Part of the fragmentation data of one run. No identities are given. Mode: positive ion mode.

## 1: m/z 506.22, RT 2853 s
peak_mz | Relative
69.071 | 1312
327.112 | 1914
342.100 | 424
343.107 | 1010
355.107 | 2456
370.094 | 1034
371.102 | 10000
383.102 | 3083
421.155 | 507
438.158 | 886
439.166 | 1040

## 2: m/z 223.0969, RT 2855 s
peak_mz | Relative
113.964 | 1721
141.959 | 1996
149.023 | 10000
150.027 | 407
159.969 | 477
177.055 | 958

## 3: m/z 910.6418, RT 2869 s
peak_mz | Relative
81.071 | 886
95.086 | 355
107.086 | 302
135.117 | 438
137.133 | 470
147.117 | 312
149.133 | 303
175.112 | 525
175.149 | 313
215.179 | 336
287.201 | 479
295.206 | 424
309.221 | 403
313.216 | 498
323.273 | 3042
333.258 | 475
351.268 | 7925
352.272 | 775
369.279 | 10000
370.283 | 825

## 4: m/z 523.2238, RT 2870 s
peak_mz | Relative
69.071 | 681
104.107 | 441
123.117 | 345
184.074 | 757
184.112 | 364
256.061 | 787
293.248 | 530
311.259 | 390
341.092 | 1604
358.095 | 387
364.321 | 409
369.087 | 364
371.103 | 530
385.082 | 2146
386.090 | 10000
387.096 | 1979
398.091 | 663
399.098 | 424
409.156 | 627
436.143 | 375
437.151 | 376
454.153 | 325

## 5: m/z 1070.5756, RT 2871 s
peak_mz | Relative
365.092 | 2065
379.107 | 2251
391.108 | 6567
415.145 | 1753
420.149 | 2734
421.155 | 5127
423.098 | 4607
433.156 | 6577
441.109 | 3145
447.172 | 2197
455.124 | 6953
467.125 | 10000
481.176 | 1969
491.161 | 4558
496.164 | 7139
497.135 | 2644
497.171 | 4211
509.135 | 4775
509.172 | 4368
523.187 | 7910
551.181 | 2122
565.197 | 4446

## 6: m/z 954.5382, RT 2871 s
peak_mz | Relative
69.071 | 875
323.091 | 2291
335.090 | 495
351.268 | 451
367.081 | 3984
369.278 | 435
371.102 | 703
372.105 | 313
379.154 | 540
383.103 | 421
391.154 | 1182
403.118 | 519
423.144 | 3464
435.145 | 10000
436.148 | 792
491.207 | 571

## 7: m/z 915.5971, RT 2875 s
peak_mz | Relative
323.274 | 1006
324.277 | 805
347.271 | 2351
351.267 | 1249
352.272 | 834
353.274 | 678
354.277 | 374
369.278 | 1099
370.283 | 977
371.286 | 1054
372.289 | 336
391.261 | 10000
392.264 | 1085
451.282 | 1504
469.294 | 9546
470.296 | 1078

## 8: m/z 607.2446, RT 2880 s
peak_mz | Relative
184.112 | 2146
365.092 | 4534
379.108 | 6104
391.108 | 10000
392.114 | 2908
405.125 | 2458
405.160 | 3301
415.145 | 2430
420.148 | 4753
421.155 | 6895
423.098 | 7227
428.101 | 2944
433.155 | 8184
441.108 | 2532
447.171 | 2432
455.125 | 7847
467.125 | 8989
491.161 | 3083
496.164 | 8325
497.170 | 2749
509.141 | 2126
523.187 | 6836

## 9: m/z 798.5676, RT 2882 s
peak_mz | Relative
81.071 | 660
86.097 | 573
95.086 | 373
107.086 | 323
123.117 | 395
135.117 | 394
147.117 | 472
149.133 | 407
175.112 | 346
184.073 | 10000
185.077 | 462
187.148 | 341
287.201 | 314
295.206 | 349
323.273 | 3083
324.277 | 1299
351.268 | 3911
352.271 | 2001
369.279 | 1967
370.282 | 909

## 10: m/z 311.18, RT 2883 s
peak_mz | Relative
91.055 | 2839
105.070 | 10000
106.074 | 501
143.086 | 365
167.086 | 573
181.101 | 329
193.102 | 1210
205.102 | 1467
207.117 | 411
219.117 | 751
233.133 | 806

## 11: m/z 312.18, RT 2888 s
peak_mz | Relative
91.055 | 10000
105.070 | 4712
106.074 | 767
149.024 | 3777
193.102 | 463
205.102 | 622
219.117 | 306
233.133 | 320

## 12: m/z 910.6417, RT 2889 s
peak_mz | Relative
81.070 | 631
135.117 | 390
137.133 | 442
149.133 | 412
175.112 | 524
215.180 | 320
287.201 | 492
295.206 | 385
309.221 | 483
313.216 | 539
323.273 | 3149
333.257 | 423
351.268 | 8213
352.271 | 793
369.279 | 10000
370.282 | 1014

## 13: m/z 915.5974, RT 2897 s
peak_mz | Relative
81.071 | 340
323.274 | 532
324.277 | 359
347.271 | 2661
351.268 | 2250
352.272 | 1111
353.275 | 817
354.278 | 310
369.279 | 6855
370.283 | 2537
371.286 | 1136
372.288 | 418
391.261 | 10000
392.265 | 1037
409.272 | 304
451.283 | 1044
464.340 | 601
469.294 | 8066
470.298 | 712
910.643 | 344

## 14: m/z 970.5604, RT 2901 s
peak_mz | Relative
69.071 | 804
327.112 | 819
351.268 | 694
355.108 | 3469
370.095 | 673
371.103 | 10000
372.106 | 1017
382.095 | 773
383.103 | 9390
384.106 | 989
395.103 | 1432
397.119 | 673
421.156 | 2050
423.171 | 1322
433.156 | 676
438.158 | 4041
439.166 | 6040
440.170 | 739
451.166 | 3411
465.182 | 1122
507.229 | 5703
508.233 | 745

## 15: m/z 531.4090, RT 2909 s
peak_mz | Relative
57.071 | 1068
59.061 | 336
69.071 | 862
71.086 | 1071
73.029 | 1561
77.006 | 459
83.086 | 569
85.102 | 628
97.065 | 488
97.102 | 403
105.001 | 10000
123.081 | 443

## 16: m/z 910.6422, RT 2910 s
peak_mz | Relative
81.071 | 688
95.086 | 368
107.086 | 322
123.117 | 344
135.117 | 373
137.133 | 462
149.133 | 339
175.112 | 543
215.180 | 334
287.201 | 515
295.206 | 446
309.222 | 372
313.216 | 657
323.273 | 3152
333.258 | 379
351.268 | 8281
352.272 | 688
369.279 | 10000
370.282 | 889

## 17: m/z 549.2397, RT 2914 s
peak_mz | Relative
69.071 | 1149
184.074 | 339
327.113 | 1093
343.107 | 679
355.108 | 2605
356.111 | 360
370.095 | 778
371.103 | 10000
372.106 | 1249
383.103 | 4033
384.107 | 593
395.103 | 490
397.119 | 382
421.156 | 890
423.172 | 331
438.159 | 1078
439.166 | 2184
440.171 | 334
507.230 | 552

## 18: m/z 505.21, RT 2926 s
peak_mz | Relative
69.071 | 1083
97.065 | 531
123.081 | 418
170.060 | 384
175.112 | 10000
176.116 | 895
182.097 | 408
208.076 | 1604
234.092 | 864
341.092 | 464
349.134 | 337
373.134 | 486
381.089 | 757
382.094 | 497
391.144 | 815
393.123 | 756
394.132 | 371
409.155 | 413
419.140 | 1444
436.143 | 1129
437.151 | 1304
451.166 | 476

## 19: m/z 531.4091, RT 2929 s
peak_mz | Relative
57.071 | 1223
59.061 | 347
69.071 | 665
71.086 | 1075
73.029 | 1715
77.006 | 553
83.086 | 387
85.102 | 883
95.086 | 353
97.065 | 504
97.102 | 432
105.001 | 10000
123.081 | 403

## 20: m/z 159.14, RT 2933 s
peak_mz | Relative
59.050 | 10000
95.086 | 613
100.076 | 406
102.092 | 1207
113.060 | 352
113.964 | 334
114.092 | 433
117.960 | 1736
128.951 | 344
141.091 | 320

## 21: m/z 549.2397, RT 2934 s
peak_mz | Relative
69.071 | 1201
97.065 | 398
327.113 | 945
343.107 | 583
355.108 | 2225
356.111 | 324
370.094 | 905
371.103 | 10000
372.106 | 1237
383.103 | 3857
384.107 | 422
395.103 | 393
397.118 | 371
421.155 | 877
438.158 | 1213
439.166 | 2125
507.228 | 510

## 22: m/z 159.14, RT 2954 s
peak_mz | Relative
59.050 | 10000
71.050 | 338
95.086 | 763
100.076 | 451
102.092 | 1296
114.092 | 430
117.960 | 1472

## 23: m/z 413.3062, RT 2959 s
peak_mz | Relative
81.071 | 2394
95.086 | 2783
105.070 | 1354
109.102 | 1588
123.117 | 1382
131.086 | 1371
133.101 | 1571
135.117 | 1222
145.101 | 1588
147.117 | 1830
157.101 | 1306
159.117 | 1571
175.148 | 1504
177.164 | 1285
201.164 | 1389
241.195 | 1595
279.211 | 1619
311.273 | 1528
325.289 | 1438
335.273 | 10000
336.277 | 1755
353.284 | 5195

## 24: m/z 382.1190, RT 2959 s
peak_mz | Relative
105.034 | 10000
106.037 | 395
134.060 | 3987
249.066 | 8721
250.070 | 807
338.129 | 426
364.108 | 1184
382.119 | 2903

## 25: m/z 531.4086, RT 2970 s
peak_mz | Relative
57.071 | 1323
59.061 | 361
69.071 | 672
71.086 | 1242
73.029 | 1869
77.006 | 474
85.102 | 831
97.065 | 478
97.102 | 424
105.001 | 10000
105.070 | 466
111.117 | 331
123.081 | 424

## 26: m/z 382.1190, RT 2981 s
peak_mz | Relative
95.050 | 340
105.034 | 10000
106.037 | 346
134.060 | 3877
249.066 | 8721
250.070 | 796
338.129 | 456
364.108 | 1201
382.119 | 3025

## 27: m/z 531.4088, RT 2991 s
peak_mz | Relative
57.071 | 1255
69.071 | 549
71.086 | 1054
73.029 | 1827
77.006 | 476
83.086 | 417
85.102 | 773
97.065 | 308
97.102 | 504
105.001 | 10000
123.081 | 419
198.128 | 3027
199.131 | 392

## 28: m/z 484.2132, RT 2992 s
peak_mz | Relative
69.071 | 944
231.029 | 736
320.092 | 2085
330.076 | 903
332.091 | 303
348.087 | 10000
349.090 | 1493
360.087 | 417

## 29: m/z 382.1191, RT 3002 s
peak_mz | Relative
95.050 | 335
105.034 | 10000
106.037 | 385
134.060 | 3904
249.066 | 8354
250.070 | 817
338.129 | 457
364.108 | 1217
382.119 | 2844

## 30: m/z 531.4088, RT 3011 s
peak_mz | Relative
57.071 | 1290
59.061 | 326
69.071 | 703
71.086 | 1240
73.029 | 1437
77.006 | 507
83.086 | 394
85.102 | 721
97.065 | 338
97.102 | 508
105.001 | 10000
111.117 | 302
123.081 | 452
198.128 | 2915

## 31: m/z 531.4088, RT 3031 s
peak_mz | Relative
57.071 | 1247
69.071 | 634
71.086 | 1129
73.029 | 1727
77.006 | 423
83.086 | 380
85.102 | 802
97.065 | 363
97.102 | 454
105.001 | 10000
123.081 | 344

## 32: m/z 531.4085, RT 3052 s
peak_mz | Relative
57.071 | 1456
59.061 | 338
69.071 | 590
71.086 | 1300
73.029 | 1691
77.006 | 528
83.086 | 465
85.102 | 778
97.065 | 341
97.102 | 550
105.001 | 10000
111.117 | 353
123.081 | 312

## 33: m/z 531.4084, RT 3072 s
peak_mz | Relative
57.071 | 1292
69.071 | 704
71.086 | 1102
73.029 | 1943
77.006 | 632
83.086 | 327
85.102 | 756
97.065 | 476
97.102 | 537
105.001 | 10000

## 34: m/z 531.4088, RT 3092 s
peak_mz | Relative
57.071 | 1383
69.071 | 551
71.086 | 1115
73.029 | 1729
77.006 | 486
85.102 | 670
97.102 | 422
105.001 | 10000

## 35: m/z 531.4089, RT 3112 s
peak_mz | Relative
57.071 | 1222
59.061 | 339
69.071 | 502
71.086 | 1120
73.029 | 1689
77.006 | 472
85.102 | 701
97.065 | 321
97.102 | 309
105.001 | 10000
123.081 | 355

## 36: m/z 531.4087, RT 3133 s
peak_mz | Relative
57.071 | 1202
69.071 | 540
71.086 | 1125
73.029 | 1787
77.006 | 515
83.086 | 316
85.102 | 646
97.102 | 417
105.001 | 10000
123.081 | 353

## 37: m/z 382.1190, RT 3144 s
peak_mz | Relative
95.050 | 337
105.034 | 10000
106.037 | 433
134.060 | 3821
249.066 | 8428
250.070 | 966
338.129 | 443
364.108 | 1174
382.119 | 2812

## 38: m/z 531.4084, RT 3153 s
peak_mz | Relative
57.071 | 1169
69.071 | 654
71.086 | 1103
73.029 | 1697
77.006 | 521
85.102 | 754
97.102 | 442
105.001 | 10000
123.081 | 338

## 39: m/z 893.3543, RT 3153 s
peak_mz | Relative
215.070 | 497
217.086 | 861
243.066 | 571
379.117 | 803
391.118 | 6475
392.122 | 560
431.150 | 533
447.181 | 10000
448.184 | 1096

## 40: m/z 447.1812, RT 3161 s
peak_mz | Relative
69.071 | 891
121.065 | 453
147.044 | 626
163.039 | 453
171.081 | 376
175.039 | 385
175.076 | 715
175.112 | 495
189.091 | 839
199.076 | 577
215.071 | 1636
217.086 | 3628
243.066 | 2257
335.128 | 388
345.113 | 340
363.123 | 421
376.094 | 1016
379.118 | 2225
380.122 | 367
391.118 | 10000
392.122 | 1381
447.181 | 6802

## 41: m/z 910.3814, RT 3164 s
peak_mz | Relative
217.086 | 342
379.118 | 457
391.118 | 4214
392.122 | 388
447.181 | 10000
448.185 | 1100

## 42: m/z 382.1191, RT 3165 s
peak_mz | Relative
105.034 | 10000
106.037 | 353
134.060 | 3843
249.066 | 8652
250.070 | 771
338.129 | 430
364.108 | 1198
382.119 | 2930

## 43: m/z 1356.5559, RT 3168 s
peak_mz | Relative
391.118 | 2969
447.181 | 10000
448.185 | 1070

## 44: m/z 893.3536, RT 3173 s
peak_mz | Relative
215.071 | 433
217.086 | 806
243.065 | 477
379.118 | 777
391.118 | 6128
392.121 | 613
447.181 | 10000
448.185 | 1263

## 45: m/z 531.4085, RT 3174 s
peak_mz | Relative
57.071 | 1057
69.071 | 663
71.086 | 1105
73.029 | 1454
77.006 | 443
83.086 | 432
85.102 | 662
97.065 | 369
97.102 | 563
105.001 | 10000
111.117 | 369
123.081 | 339

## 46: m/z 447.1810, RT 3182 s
peak_mz | Relative
69.071 | 1006
121.065 | 539
147.044 | 554
163.039 | 370
171.081 | 335
175.039 | 385
175.076 | 627
175.112 | 609
189.091 | 930
199.076 | 583
215.070 | 1576
217.086 | 3416
229.086 | 339
243.066 | 2279
345.112 | 347
363.123 | 410
376.094 | 918
379.118 | 2208
380.122 | 341
391.118 | 10000
392.121 | 1655
447.181 | 6992

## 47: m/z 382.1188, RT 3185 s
peak_mz | Relative
105.034 | 10000
106.037 | 324
134.060 | 3765
249.066 | 8213
250.070 | 737
338.128 | 463
364.108 | 1263
382.119 | 2888

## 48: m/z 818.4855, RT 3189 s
peak_mz | Relative
379.118 | 390
391.118 | 3696
392.121 | 428
447.181 | 10000
448.185 | 1326

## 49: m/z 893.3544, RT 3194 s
peak_mz | Relative
215.070 | 436
217.086 | 712
243.066 | 512
379.118 | 845
391.118 | 5854
392.122 | 523
431.149 | 430
447.181 | 10000
448.185 | 1035

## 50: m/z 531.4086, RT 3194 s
peak_mz | Relative
57.071 | 1399
69.071 | 670
71.086 | 1060
73.029 | 1594
77.006 | 579
85.102 | 751
97.102 | 460
105.001 | 10000
123.081 | 367

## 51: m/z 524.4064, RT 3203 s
peak_mz | Relative
72.082 | 332
155.118 | 464
198.124 | 10000
199.127 | 674
213.124 | 1414
230.150 | 2018
320.295 | 1340

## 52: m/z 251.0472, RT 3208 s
peak_mz | Relative
59.050 | 2100
74.097 | 362
95.050 | 678
95.086 | 410
97.065 | 346
98.985 | 691
101.060 | 349
105.034 | 371
109.102 | 352
120.057 | 479
121.102 | 358
123.081 | 713
137.096 | 374
149.024 | 10000
152.047 | 354
153.070 | 786
177.055 | 881
233.037 | 434
251.047 | 7598

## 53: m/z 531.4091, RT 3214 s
peak_mz | Relative
57.071 | 1226
69.071 | 709
71.086 | 1149
73.029 | 1836
77.006 | 456
83.086 | 336
85.102 | 679
97.065 | 335
97.102 | 500
105.001 | 10000
123.081 | 316

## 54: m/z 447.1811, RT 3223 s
peak_mz | Relative
69.071 | 1165
121.065 | 592
147.044 | 555
163.039 | 343
175.076 | 735
175.112 | 558
189.091 | 1016
199.076 | 596
215.071 | 1724
217.086 | 3718
229.086 | 346
243.065 | 2312
335.129 | 385
345.112 | 344
363.122 | 468
373.106 | 332
376.094 | 1030
379.118 | 2201
380.122 | 342
391.118 | 10000
392.121 | 1428
447.181 | 6851

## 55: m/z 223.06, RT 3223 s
peak_mz | Relative
113.964 | 655
141.959 | 640
149.024 | 10000
150.027 | 453
177.055 | 1019

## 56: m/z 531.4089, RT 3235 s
peak_mz | Relative
57.071 | 1306
69.071 | 586
71.086 | 1223
73.029 | 1772
77.006 | 461
85.102 | 735
97.102 | 470
105.001 | 10000

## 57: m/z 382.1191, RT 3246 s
peak_mz | Relative
105.034 | 10000
106.037 | 371
134.060 | 4111
249.066 | 8301
250.070 | 650
338.128 | 451
364.108 | 1175
382.119 | 2676

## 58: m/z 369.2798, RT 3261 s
peak_mz | Relative
81.071 | 2891
93.071 | 1237
95.086 | 2482
105.034 | 1400
107.086 | 1549
109.102 | 1658
121.102 | 1324
123.117 | 2244
133.102 | 928
135.117 | 2070
147.117 | 1395
149.133 | 1230
169.061 | 1495
175.112 | 1370
187.148 | 1085
295.206 | 1198
309.221 | 1058
323.273 | 5859
333.257 | 1111
351.268 | 10000
352.272 | 1689
369.279 | 6919

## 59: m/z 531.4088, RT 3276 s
peak_mz | Relative
57.071 | 1298
69.071 | 538
71.086 | 1002
73.029 | 1716
77.006 | 611
85.102 | 746
97.102 | 588
105.001 | 10000
111.117 | 303

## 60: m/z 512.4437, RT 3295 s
peak_mz | Relative
55.055 | 301
69.071 | 307
72.082 | 10000
86.097 | 3647
109.102 | 457
132.102 | 2015
186.149 | 349
219.211 | 471
237.222 | 306
256.264 | 508
308.295 | 5898
309.297 | 833
326.305 | 521
336.289 | 3115
337.291 | 599
354.300 | 2101

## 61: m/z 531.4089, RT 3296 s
peak_mz | Relative
55.019 | 311
57.071 | 1250
69.071 | 520
71.086 | 1108
73.029 | 1586
77.006 | 431
83.086 | 321
85.102 | 717
97.102 | 425
105.001 | 10000

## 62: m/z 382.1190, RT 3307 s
peak_mz | Relative
105.034 | 10000
106.037 | 456
134.060 | 3936
249.066 | 8760
250.070 | 840
338.128 | 454
364.108 | 1235
382.119 | 2800

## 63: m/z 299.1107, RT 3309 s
peak_mz | Relative
256.264 | 1526
257.267 | 10000
258.271 | 1071
299.110 | 509

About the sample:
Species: Aspergillus terreus
Instrument: Q Exactive
Dataset: FAC-MS A terreus
Keywords: FAC-MS
Repository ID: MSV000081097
